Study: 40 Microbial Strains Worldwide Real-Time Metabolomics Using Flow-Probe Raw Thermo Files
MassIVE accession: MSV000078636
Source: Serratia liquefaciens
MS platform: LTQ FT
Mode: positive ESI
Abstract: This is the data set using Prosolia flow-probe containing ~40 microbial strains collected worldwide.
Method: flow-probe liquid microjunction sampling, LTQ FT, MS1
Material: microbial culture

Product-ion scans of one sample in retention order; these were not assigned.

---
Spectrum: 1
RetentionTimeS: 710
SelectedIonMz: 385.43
x: [114.87, 172.96, 173.99, 339.16, 340.14, 341.08, 349.19, 350.28, 355.04, 355.99, 357.12, 366.16, 367.17, 368.17, 375.31]
rel_int: [13, 5, 8, 5, 5, 4, 13, 3, 5, 5, 3, 23, 100, 23, 6]

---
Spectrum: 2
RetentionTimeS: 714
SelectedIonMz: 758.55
x: [425.11, 506.19, 515.19, 587.20, 596.16, 596.77, 603.42, 617.49, 668.24, 677.14, 677.82, 714.35, 715.37, 721.99, 728.23, 739.27, 740.20, 741.29]
rel_int: [18, 22, 24, 28, 81, 23, 100, 35, 51, 79, 25, 30, 19, 17, 32, 69, 62, 19]

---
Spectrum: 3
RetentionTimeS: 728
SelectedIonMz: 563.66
x: [233.14, 239.03, 251.16, 280.07, 281.23, 306.11, 307.15, 313.31, 375.05, 409.15, 410.15, 435.19, 476.27, 489.31, 527.28, 544.24, 545.28, 546.23]
rel_int: [23, 31, 23, 19, 6, 27, 7, 4, 6, 38, 6, 6, 7, 6, 4, 8, 100, 38]

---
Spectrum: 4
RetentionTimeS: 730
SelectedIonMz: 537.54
x: [262.07, 280.08, 281.19, 409.16, 410.23, 450.24, 475.26, 501.24, 518.17, 519.24, 520.27]
rel_int: [4, 47, 6, 14, 3, 6, 4, 3, 5, 100, 32]

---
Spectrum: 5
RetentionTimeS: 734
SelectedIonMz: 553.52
x: [425.08, 492.98, 494.03, 506.93, 508.02, 509.04, 510.18, 516.85, 522.67, 523.26, 524.08, 534.12, 535.14, 536.16, 537.16, 543.17, 543.82, 544.58]
rel_int: [35, 7, 7, 8, 15, 10, 9, 10, 8, 11, 10, 34, 100, 43, 7, 9, 7, 8]

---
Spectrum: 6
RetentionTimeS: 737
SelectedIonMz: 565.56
x: [233.20, 234.17, 239.06, 240.09, 251.17, 252.15, 280.09, 281.16, 306.23, 307.13, 308.12, 409.18, 410.20, 437.20, 534.21, 546.25, 547.28, 548.30]
rel_int: [7, 7, 11, 10, 9, 9, 22, 6, 5, 9, 25, 19, 13, 6, 5, 52, 100, 31]

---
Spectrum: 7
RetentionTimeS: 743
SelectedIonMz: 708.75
x: [357.27, 365.25, 375.28, 376.29, 377.27, 393.23, 394.27, 411.23, 412.20, 429.37, 433.33, 434.31, 671.34, 672.39, 673.45, 689.36, 690.47, 691.50]
rel_int: [4, 6, 93, 25, 5, 41, 9, 70, 18, 5, 50, 15, 100, 36, 8, 96, 40, 14]

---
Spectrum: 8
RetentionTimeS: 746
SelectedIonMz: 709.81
x: [375.24, 376.24, 377.25, 393.22, 394.34, 411.25, 412.25, 413.33, 433.34, 434.34, 611.41, 664.20, 672.36, 673.52, 690.26, 690.79, 691.47, 692.44]
rel_int: [45, 50, 10, 19, 21, 29, 38, 8, 18, 31, 11, 10, 100, 24, 90, 24, 57, 25]

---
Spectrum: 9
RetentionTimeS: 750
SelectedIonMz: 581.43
x: [324.16, 425.20, 426.18, 427.16, 453.20, 525.20, 534.64, 536.13, 537.07, 538.15, 545.06, 551.19, 562.20, 563.22, 564.19, 565.36, 571.10, 572.78]
rel_int: [7, 24, 18, 7, 9, 15, 7, 9, 12, 10, 12, 15, 58, 100, 39, 7, 7, 8]

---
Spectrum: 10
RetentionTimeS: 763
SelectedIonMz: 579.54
x: [265.25, 266.23, 322.26, 417.16, 425.12, 426.19, 451.08, 498.15, 504.66, 534.04, 535.30, 536.20, 543.02, 549.26, 550.24, 560.21, 561.18, 562.20]
rel_int: [6, 6, 9, 8, 45, 7, 13, 7, 6, 6, 9, 7, 8, 10, 8, 25, 100, 31]

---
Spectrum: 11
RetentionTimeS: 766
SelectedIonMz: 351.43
x: [114.89, 115.86, 236.23, 237.06, 254.13, 280.25, 304.18, 305.19, 306.20, 307.15, 308.15, 309.22, 310.24, 322.14, 323.09, 332.21, 333.17, 334.17]
rel_int: [64, 21, 5, 7, 10, 10, 9, 4, 36, 6, 6, 16, 6, 7, 5, 14, 100, 32]

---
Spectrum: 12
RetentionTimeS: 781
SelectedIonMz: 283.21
x: [238.12, 239.04, 239.95, 240.87, 241.95, 253.04, 253.95, 254.98, 256.03, 264.03, 264.94, 265.99, 266.94, 267.98, 268.85, 273.04, 273.86, 282.86]
rel_int: [7, 8, 7, 5, 5, 5, 9, 11, 7, 23, 100, 51, 62, 19, 5, 4, 9, 6]
